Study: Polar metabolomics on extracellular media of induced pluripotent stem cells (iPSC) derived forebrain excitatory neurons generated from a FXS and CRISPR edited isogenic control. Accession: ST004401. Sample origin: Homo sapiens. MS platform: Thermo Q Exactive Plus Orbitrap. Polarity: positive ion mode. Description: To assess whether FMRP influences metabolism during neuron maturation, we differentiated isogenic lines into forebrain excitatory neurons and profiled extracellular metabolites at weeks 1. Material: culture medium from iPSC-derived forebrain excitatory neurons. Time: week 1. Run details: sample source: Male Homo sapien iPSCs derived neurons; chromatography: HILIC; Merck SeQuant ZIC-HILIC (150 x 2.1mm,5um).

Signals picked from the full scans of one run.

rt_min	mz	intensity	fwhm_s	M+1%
2.87	169.097	9.4e4	55	-
2.87	174.112	9.3e4	66	-
2.87	183.113	7.5e4	46	-
2.87	91.095	6.6e4	143	-
2.87	248.114	6.5e4	81	-
2.87	156.102	6.5e4	45	-
2.87	174.077	5.5e4	32	-
2.87	194.092	5.1e4	20	-
2.87	154.123	4.6e4	7	-
2.89	444.066	1.9e5	60	-
2.89	365.207	1.7e5	49	-
2.89	844.162	1.4e5	32	-
2.89	340.152	1.3e5	27	-
2.89	360.128	1.1e5	26	-
2.89	438.057	8.5e4	23	-
2.89	242.284	5.9e4	23	-
2.89	388.341	5.7e4	13	-
2.89	85.040	5.2e4	30	-
2.89	199.108	4.7e4	11	-
2.89	130.065	4.3e4	16	-
2.92	121.076	1.1e5	47	-
2.92	226.012	9.2e4	26	-
2.92	118.082	8.3e4	29	-
2.92	147.055	8.1e4	93	-
2.92	195.113	7.7e4	17	-
2.94	151.097	4.0e5	17	-
2.94	175.087	2.5e5	14	-
2.94	208.110	7.8e4	42	-
2.94	182.190	5.7e4	33	-
2.94	71.061	5.1e4	33	-
2.94	161.071	4.2e4	10	-
2.97	206.114	1.6e5	14	-
2.97	195.123	1.2e5	10	-
2.97	84.056	1.1e5	39	-
2.97	383.217	9.5e4	49	-
2.97	192.124	5.7e4	10	-
2.97	109.051	3.9e4	14	-
2.97	175.090	3.9e4	14	-
2.99	126.078	3.9e5	9	-
2.99	159.100	5.4e4	14	-
2.99	158.060	4.8e4	10	-
3.01	125.071	3.4e5	13	-
3.01	119.086	1.3e5	47	-
3.01	157.134	1.3e5	104	-
3.01	139.098	1.1e5	40	-
3.01	206.139	1.1e5	19	-
3.01	155.069	8.9e4	19	-
3.01	177.077	8.6e4	72	-
3.01	187.108	8.5e4	40	-
3.01	428.275	8.4e4	20	-
3.01	135.092	8.0e4	89	-
3.01	73.312	6.6e4	14	-
3.01	129.055	6.6e4	60	-
3.01	189.113	6.5e4	53	-
3.01	184.108	5.4e4	32	-
3.01	141.139	4.9e4	10	-
3.01	174.055	4.6e4	13	-
3.01	164.057	4.3e4	14	-
3.01	400.167	3.8e4	6	-
3.01	208.169	3.3e4	9	-
3.04	71.049	7.2e4	13	-
3.04	172.112	7.1e4	115	-
3.04	400.183	6.9e4	20	-
3.04	111.075	6.3e4	27	-
3.04	187.098	4.9e4	14	-
3.04	264.157	4.8e4	10	-
3.04	163.087	4.7e4	23	-
3.04	114.111	4.7e4	17	-
3.04	274.165	4.5e4	9	-
3.04	211.144	4.1e4	13	-
3.06	179.119	7.3e4	24	-
3.06	400.144	6.9e4	17	-
3.06	162.112	6.6e4	29	-
3.06	178.086	5.2e4	9	-
3.06	207.124	4.8e4	13	-
3.06	127.098	4.4e4	30	-
3.06	211.108	4.2e4	9	-
3.09	182.048	1.3e5	10	-
3.09	71.049	4.6e4	20	-
3.09	236.073	4.5e4	13	-
3.11	154.053	1.9e5	11	-
3.11	181.108	1.5e5	27	-
3.11	108.056	9.2e4	43	-
3.11	74.080	8.2e4	47	-
3.11	224.093	7.3e4	11	-
3.11	400.058	5.9e4	17	-
3.11	341.138	5.4e4	17	-
3.13	171.185	1.6e5	32	-
3.13	283.165	6.2e4	46	-
3.13	120.066	6.2e4	14	-
3.13	236.164	5.8e4	36	-
3.13	353.207	5.6e4	104	-
3.13	170.129	5.1e4	27	-
3.13	158.093	3.3e4	14	-
3.18	843.159	2.7e5	55	-
3.18	284.197	9.0e4	47	-
3.21	178.109	2.4e5	24	-
3.21	124.052	2.1e5	6	-
3.21	248.078	8.8e4	81	-
3.21	154.123	7.3e4	16	-
